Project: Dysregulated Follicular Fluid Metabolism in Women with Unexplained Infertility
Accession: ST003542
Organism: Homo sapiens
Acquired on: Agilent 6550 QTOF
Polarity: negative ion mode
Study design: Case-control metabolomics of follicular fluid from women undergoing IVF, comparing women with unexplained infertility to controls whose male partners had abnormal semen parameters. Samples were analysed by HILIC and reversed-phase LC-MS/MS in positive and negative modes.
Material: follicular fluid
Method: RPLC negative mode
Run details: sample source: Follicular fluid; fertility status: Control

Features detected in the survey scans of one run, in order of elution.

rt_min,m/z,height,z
17.57,168.9460,1.8e3,-
17.57,158.9487,1.2e3,-
17.57,209.8312,3.8e2,-
17.57,258.9971,3.7e2,-
17.59,210.8959,2.5e3,-
17.59,170.9428,1.6e3,-
17.59,200.9179,1.2e3,-
17.59,180.9727,9.6e2,-
17.59,186.8696,4.8e2,-
17.59,202.9141,3.8e2,-
17.60,272.9023,8.6e2,-
17.60,207.8334,8.0e2,-
17.60,220.8482,6.5e2,-
17.60,202.9176,4.5e2,-
17.60,154.9878,3.8e2,-
17.60,246.9216,3.7e2,-
17.62,182.9522,9.6e2,-
17.62,235.9300,6.3e2,-
17.62,125.8713,5.1e2,-
17.62,314.8760,4.9e2,-
17.62,296.9003,3.5e2,-
17.64,270.9055,2.1e3,-
17.64,202.9591,8.2e2,-
17.64,138.9424,5.2e2,-
17.65,154.9572,1.6e3,-
17.65,152.9768,1.1e3,-
17.65,217.8474,5.9e2,-
17.65,127.8681,3.9e2,-
17.65,268.8521,3.5e2,-
17.65,196.9355,3.5e2,-
17.67,194.9260,2.3e3,-
17.67,208.8996,1.9e3,-
17.67,144.9440,1.7e3,-
17.67,252.9403,1.1e3,-
17.67,250.8865,7.0e2,-
17.67,198.9510,4.3e2,-
17.69,223.8370,1.1e3,-
17.69,252.9386,1.1e3,-
17.69,114.9526,1.0e3,-
17.69,116.9485,7.7e2,-
17.69,138.9168,5.6e2,-
17.70,234.9290,2.7e3,-
17.70,184.9479,1.3e3,-
17.70,205.8364,9.7e2,-
17.70,280.9350,4.9e2,-
17.74,138.9199,6.2e2,-
17.74,331.9158,5.8e2,-
17.74,230.9538,5.2e2,-
17.74,218.9859,3.7e2,-
17.75,346.8822,8.3e2,-
17.75,348.8837,4.8e2,-
17.75,238.9757,4.4e2,-
17.77,268.9094,9.6e2,-
17.77,141.8672,6.4e2,-
17.77,157.9544,4.7e2,-
17.77,145.8821,2.5e2,-
17.79,177.8425,7.9e2,-
17.79,168.8475,6.7e2,-
17.79,284.9955,3.8e2,-
17.79,131.8858,3.7e2,-
17.80,254.9358,1.2e3,-
17.80,188.9799,7.8e2,-
17.80,141.8845,7.7e2,-
17.80,216.9168,5.8e2,-
17.80,250.8949,5.0e2,-
17.82,252.9915,5.9e2,-
17.82,170.8834,5.8e2,-
17.84,194.9880,4.1e2,-
17.85,170.8443,7.2e2,-
17.87,252.8886,7.0e2,-
17.87,264.7791,5.2e2,-
17.87,202.8030,4.5e2,-
17.87,268.7994,4.3e2,-
17.87,254.7690,3.6e2,-
17.89,170.8313,9.4e2,-
17.89,258.8175,5.2e2,-
17.90,204.9865,4.0e2,-
17.94,230.8551,4.3e2,-
17.94,296.9491,3.2e2,-
17.95,214.9228,4.0e2,-
17.95,266.7844,3.8e2,-
17.95,202.9941,3.7e2,-
17.97,172.9545,7.0e2,-
17.97,228.8480,6.1e2,-
17.99,232.9275,7.7e2,-
17.99,210.9286,4.8e2,-
17.99,202.8001,4.1e2,-
17.99,238.9778,3.8e2,-
18.00,310.8787,3.5e2,-
18.02,260.7843,4.3e2,-
18.04,136.9119,4.1e2,-
18.05,202.9596,6.3e2,-
18.05,154.9894,5.3e2,-
18.05,140.9514,4.7e2,-
18.05,284.9959,3.9e2,-
18.05,317.0022,2.8e2,-
18.07,170.9419,9.8e2,-
18.07,175.8378,5.9e2,-
18.07,202.8273,3.1e2,-
18.09,177.8392,4.5e2,-
18.10,184.8735,1.0e3,-
18.10,192.8834,8.7e2,-
18.10,192.9861,6.8e2,-
18.15,190.8888,5.3e2,-
18.15,125.8701,3.9e2,-
18.16,172.8781,7.0e2,-
18.16,268.9111,5.9e2,-
18.16,115.9185,3.5e2,-
18.18,212.8906,8.3e2,-
18.18,236.9088,6.1e2,-
18.18,204.9878,5.1e2,-
18.20,262.7806,6.0e2,-
18.20,198.9535,3.2e2,-
18.21,210.9264,4.7e2,-
18.23,170.8805,1.1e3,-
18.23,158.8909,8.4e2,-
18.25,138.9193,5.2e2,-
18.26,170.8417,8.8e2,-
18.26,218.9283,6.4e2,-
18.28,223.8342,8.1e2,-
18.30,264.7756,5.6e2,-
18.30,173.8369,5.1e2,-
18.30,258.8175,5.1e2,-
18.30,157.9538,4.8e2,-
18.33,220.9811,3.4e2,-
18.35,207.8337,8.6e2,-
18.35,230.9847,6.9e2,-
18.35,253.8229,4.2e2,-
18.36,230.8376,4.2e2,-
18.36,268.7943,4.0e2,-
18.36,185.8724,3.0e2,-
18.38,180.9877,7.3e2,-
18.38,122.8917,6.1e2,-
18.38,168.8491,5.8e2,-
18.38,258.7611,5.3e2,-
18.38,242.9851,3.1e2,-
18.40,158.8902,9.8e2,-
18.40,218.9245,5.4e2,-
18.41,204.8199,3.3e2,-
18.43,256.8199,5.4e2,-
18.43,162.9966,4.6e2,-
18.43,266.7928,3.7e2,-
18.45,173.8397,7.0e2,-
18.45,198.9485,3.9e2,-
18.48,217.8456,6.1e2,-
18.48,178.9867,2.4e2,-
18.51,154.9505,8.7e2,-
18.51,138.9180,7.0e2,-
18.51,176.9157,7.0e2,-
18.51,232.9220,6.8e2,-
18.51,210.9278,6.3e2,-
18.51,172.9543,6.0e2,-
18.51,179.8369,5.2e2,-
18.53,192.8820,8.2e2,-
18.53,228.8600,4.6e2,-
18.53,228.8391,4.6e2,-
18.56,218.9283,6.5e2,-
18.56,202.8025,5.3e2,-
18.56,142.9895,3.9e2,-
18.56,260.7574,2.8e2,-
18.58,310.8805,4.6e2,-
18.58,218.9857,4.2e2,-
18.58,163.0014,3.6e2,-
18.61,220.8429,7.6e2,-
18.61,126.9012,4.8e2,-
18.61,266.7898,3.2e2,-
18.63,140.9159,7.3e2,-
18.63,262.7781,6.7e2,-
18.63,258.8174,5.8e2,-
18.63,154.9889,4.9e2,-
18.65,270.8605,4.0e2,-
18.65,136.9135,3.3e2,-
18.65,152.9757,3.2e2,-
18.66,138.9194,7.1e2,-
18.66,232.9272,6.6e2,-
18.66,212.8915,5.9e2,-
18.66,190.8889,5.4e2,-
18.68,254.7684,5.1e2,-
18.72,331.9152,5.7e2,-
18.73,121.0284,2.5e2,-
18.75,177.8415,6.0e2,-
18.75,258.7597,5.7e2,-
18.75,171.0172,4.4e2,-
18.77,198.9524,4.7e2,-
18.77,230.9860,3.9e2,-
18.77,268.7961,3.8e2,-
18.78,170.8811,6.6e2,-
18.78,218.9269,6.5e2,-
18.78,164.9220,5.2e2,-
18.78,182.9525,4.7e2,-
18.78,220.9826,3.2e2,-
18.80,256.7642,7.9e2,-
18.80,180.9874,6.2e2,-
18.80,204.9870,5.2e2,-
18.80,175.8353,4.4e2,-
18.80,250.8947,4.3e2,-
18.80,114.9505,4.2e2,-
18.80,125.8713,3.6e2,-
18.82,202.9587,5.3e2,-
18.82,268.9055,4.0e2,-
18.83,262.7818,8.4e2,-
18.83,264.7812,6.1e2,-
18.83,168.8483,3.9e2,-
18.85,254.9368,8.9e2,-
18.85,242.9841,4.3e2,-
18.85,210.9308,3.4e2,-
18.85,311.8795,2.5e2,-
18.87,208.9332,8.7e2,-
18.87,232.9225,6.8e2,-
18.87,204.8232,5.1e2,-
18.87,114.9524,5.0e2,-
18.90,176.9152,8.1e2,-
18.90,110.9059,8.0e2,-
18.92,170.8370,6.1e2,-
18.93,168.8306,6.4e2,-
18.93,194.9874,3.0e2,-
18.95,184.9479,7.2e2,-
18.95,222.8403,6.4e2,-
18.95,190.8860,5.2e2,-
18.95,125.8705,3.7e2,-
18.97,260.7855,5.0e2,-
18.97,258.8137,4.4e2,-
18.98,210.8958,1.2e3,-
18.98,144.9452,6.5e2,-
18.98,162.9978,5.5e2,-
18.98,168.9475,4.9e2,-
18.98,135.8934,3.6e2,-
18.98,142.9135,3.4e2,-
19.00,179.8401,4.4e2,-
19.02,262.7805,7.7e2,-
19.02,116.9488,4.1e2,-
19.03,112.9036,5.6e2,-
19.03,180.9704,4.6e2,-
19.05,132.8669,1.5e3,-
19.05,268.7963,4.4e2,-
19.09,272.9033,8.8e2,-
19.09,170.8321,7.7e2,-
19.09,116.9938,6.6e2,-
19.09,175.8372,5.8e2,-
19.09,186.8719,3.7e2,-
19.10,254.7665,6.8e2,-
19.10,258.7610,5.4e2,-
19.12,168.8342,6.3e2,-
19.12,332.9146,5.7e2,-
19.12,198.9500,3.6e2,-
19.14,132.8835,2.1e3,-
19.14,192.9877,6.0e2,-
19.14,268.9088,3.9e2,-
19.14,228.8604,3.4e2,-
19.15,216.9191,6.0e2,-
19.15,264.7770,5.7e2,-
19.15,220.9830,5.3e2,-
19.15,152.9761,5.0e2,-
19.15,182.9520,4.8e2,-
19.15,202.9600,3.8e2,-
19.15,136.9119,3.5e2,-
19.17,154.9562,8.3e2,-
19.19,170.8801,4.9e2,-
19.19,200.9181,4.4e2,-
19.19,310.8809,4.4e2,-
19.20,116.9485,5.6e2,-
19.20,190.8895,3.2e2,-
19.22,180.9813,5.2e2,-
19.22,155.9081,4.4e2,-
19.22,154.9917,4.2e2,-
19.22,258.8138,3.9e2,-
19.24,264.9878,3.2e2,-
19.24,181.8359,2.7e2,-
19.25,254.9347,1.1e3,-
19.25,230.9850,5.0e2,-
19.25,110.9030,4.9e2,-
19.29,228.8510,4.2e2,-
19.30,208.9013,8.5e2,-
19.30,192.8844,8.2e2,-
19.30,204.8231,4.6e2,-
19.30,198.9521,4.4e2,-
19.30,202.8251,3.7e2,-
19.32,170.8826,5.9e2,-
19.32,170.9822,3.2e2,-
19.34,150.8584,1.2e3,-
19.34,194.9259,1.2e3,-
19.34,242.9841,5.3e2,-
19.34,115.9185,4.0e2,-
19.35,260.7853,5.9e2,-
19.35,252.8958,4.1e2,-
19.35,116.9903,3.0e2,-
19.37,208.9311,1.0e3,-
19.37,170.8439,5.6e2,-
19.37,266.7950,3.8e2,-
19.39,256.7618,7.8e2,-
19.40,110.9053,9.8e2,-
19.40,331.9165,7.0e2,-
19.40,160.9130,6.5e2,-
19.40,208.8990,6.5e2,-
19.42,218.9847,4.3e2,-
19.42,253.8236,3.4e2,-
19.44,256.7646,8.0e2,-
19.44,198.9490,3.6e2,-
19.44,154.9902,3.5e2,-
19.48,132.8785,1.7e3,-
19.48,260.7811,4.5e2,-
19.50,192.8813,6.7e2,-
19.50,180.9870,5.8e2,-
19.50,310.8808,4.2e2,-
19.50,135.8923,3.9e2,-
19.50,310.9072,3.5e2,-
19.51,134.8650,1.3e3,-
19.51,170.8317,1.2e3,-
19.51,230.9834,5.5e2,-
19.51,220.9826,4.9e2,-
19.51,112.9046,3.8e2,-
19.55,312.8786,9.8e2,-
19.55,268.7947,5.5e2,-
19.55,218.9284,5.3e2,-
19.55,264.7789,4.6e2,-
19.55,155.9059,4.2e2,-
19.56,258.7624,5.7e2,-
19.58,313.8732,4.1e2,-
19.61,132.8804,2.0e3,-
19.61,176.9147,6.9e2,-
19.61,252.9409,6.8e2,-
19.61,260.7792,4.5e2,-
19.61,202.8003,4.2e2,-
19.63,192.8843,6.6e2,-
19.63,175.8370,6.0e2,-
19.63,230.9883,5.2e2,-
19.68,150.8603,1.1e3,-
19.68,192.9874,6.3e2,-
19.68,264.7765,5.4e2,-
19.70,154.9577,6.8e2,-
19.70,186.8675,3.9e2,-
19.70,115.9182,3.9e2,-
19.70,228.8544,3.7e2,-
19.72,232.9242,9.8e2,-
19.72,331.9166,6.6e2,-
19.72,198.9532,6.4e2,-
19.72,122.8925,4.2e2,-
19.73,260.7842,4.2e2,-
19.73,258.9182,3.5e2,-
19.75,256.8200,5.7e2,-
19.75,184.9450,5.2e2,-
19.75,114.9523,5.1e2,-
19.75,177.8410,4.6e2,-
19.75,157.9072,3.6e2,-
19.77,132.8837,2.1e3,-
19.77,254.9360,1.2e3,-
19.77,157.8601,8.0e2,-
19.77,218.9296,4.7e2,-
19.77,152.9766,4.5e2,-
19.77,202.9577,4.3e2,-
19.77,202.8256,2.9e2,-
19.78,134.8645,1.3e3,-
19.78,210.9288,6.4e2,-
19.78,264.7802,6.3e2,-
19.78,184.9487,5.5e2,-
19.78,222.8408,5.4e2,-
19.78,332.9108,5.1e2,-
19.78,192.8811,5.0e2,-
19.78,268.7978,4.8e2,-
19.78,130.9902,4.1e2,-
19.80,216.9885,3.2e2,-
19.82,184.8713,6.8e2,-
19.85,138.9201,5.8e2,-
19.85,173.8361,4.1e2,-
19.87,180.9856,5.2e2,-
19.88,116.9930,5.3e2,-
19.88,242.9824,4.6e2,-
19.88,170.9844,3.4e2,-
19.90,346.8858,1.1e3,-
19.90,126.9029,4.0e2,-
19.92,173.8402,6.8e2,-
19.96,170.9426,4.9e2,-
19.96,112.9037,4.5e2,-
19.99,132.8802,1.8e3,-
19.99,143.8820,5.3e2,-
19.99,192.9874,5.0e2,-
19.99,190.8898,3.8e2,-
19.99,130.9895,3.8e2,-
20.01,256.8181,4.4e2,-
20.01,222.8387,4.1e2,-
20.04,152.8795,7.2e2,-
20.04,217.8470,6.6e2,-
20.04,212.8925,4.8e2,-
20.04,261.8105,3.6e2,-
20.06,232.9213,7.4e2,-
20.06,242.9856,5.1e2,-
20.06,310.8766,4.1e2,-
20.07,157.9066,4.5e2,-
20.07,198.9489,4.4e2,-
20.07,115.9195,3.7e2,-
20.07,128.0330,2.9e2,-
20.09,332.9152,6.1e2,-
20.09,162.0171,6.0e2,-
20.09,125.8717,5.1e2,-
20.09,313.8767,3.0e2,-
20.11,223.8368,9.2e2,-
20.11,170.8434,6.0e2,-
20.11,348.8847,4.9e2,-
20.12,130.9220,7.7e2,-
20.12,158.8887,7.1e2,-
